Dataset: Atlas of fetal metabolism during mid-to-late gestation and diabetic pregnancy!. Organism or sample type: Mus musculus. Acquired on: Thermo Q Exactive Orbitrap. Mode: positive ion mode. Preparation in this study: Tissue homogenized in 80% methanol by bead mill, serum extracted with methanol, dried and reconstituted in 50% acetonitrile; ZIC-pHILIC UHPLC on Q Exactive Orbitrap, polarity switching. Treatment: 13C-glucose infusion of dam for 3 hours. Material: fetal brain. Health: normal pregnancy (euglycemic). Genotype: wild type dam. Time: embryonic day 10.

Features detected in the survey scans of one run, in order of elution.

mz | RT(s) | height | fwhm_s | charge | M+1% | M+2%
203.955 | 707 | 1.1e4 | 35 | - | - | -
180.086 | 707 | 8.3e3 | 42 | - | - | -
253.179 | 707 | 7.7e3 | 66 | - | - | -
261.120 | 710 | 2.7e4 | 49 | - | - | -
254.160 | 710 | 1.4e4 | 42 | - | - | -
260.010 | 710 | 1.1e4 | 59 | - | - | -
183.974 | 710 | 8.3e3 | 38 | - | - | -
207.133 | 710 | 8.1e3 | 24 | - | - | -
223.954 | 714 | 2.0e4 | 52 | - | - | -
160.108 | 714 | 1.4e4 | 31 | - | - | -
405.198 | 714 | 7.8e3 | 28 | - | - | -
487.211 | 717 | 4.2e4 | 28 | 1 | 23 | -
164.930 | 717 | 4.0e4 | 59 | - | - | -
120.972 | 717 | 1.7e4 | 55 | - | - | -
158.922 | 717 | 1.4e4 | 69 | - | - | -
274.056 | 717 | 1.0e4 | 52 | - | - | -
239.931 | 717 | 9.9e3 | 45 | - | - | -
178.986 | 717 | 8.6e3 | 52 | - | - | -
198.000 | 717 | 7.5e3 | 38 | - | - | -
171.120 | 717 | 6.1e3 | 24 | - | - | -
325.159 | 720 | 1.6e5 | 28 | 1 | 13 | -
347.141 | 720 | 3.5e4 | 28 | - | - | -
128.953 | 720 | 3.2e4 | 59 | - | - | -
122.006 | 720 | 2.5e4 | 59 | - | - | -
217.949 | 720 | 2.3e4 | 59 | - | - | -
220.924 | 720 | 1.6e4 | 55 | - | - | -
275.090 | 720 | 1.3e4 | 76 | - | - | -
509.194 | 720 | 9.5e3 | 17 | - | - | -
197.008 | 720 | 7.9e3 | 28 | - | - | -
354.022 | 720 | 6.6e3 | 14 | - | - | -
137.983 | 724 | 2.0e4 | 59 | - | - | -
144.927 | 724 | 1.5e4 | 48 | - | - | -
197.016 | 724 | 1.4e4 | 55 | - | - | -
354.034 | 724 | 1.4e4 | 79 | - | - | -
163.032 | 724 | 1.4e4 | 55 | - | - | -
186.944 | 724 | 1.4e4 | 48 | - | - | -
222.920 | 724 | 1.1e4 | 42 | - | - | -
244.033 | 724 | 1.1e4 | 52 | - | - | -
168.945 | 724 | 1.0e4 | 48 | - | - | -
162.929 | 724 | 9.7e3 | 48 | - | - | -
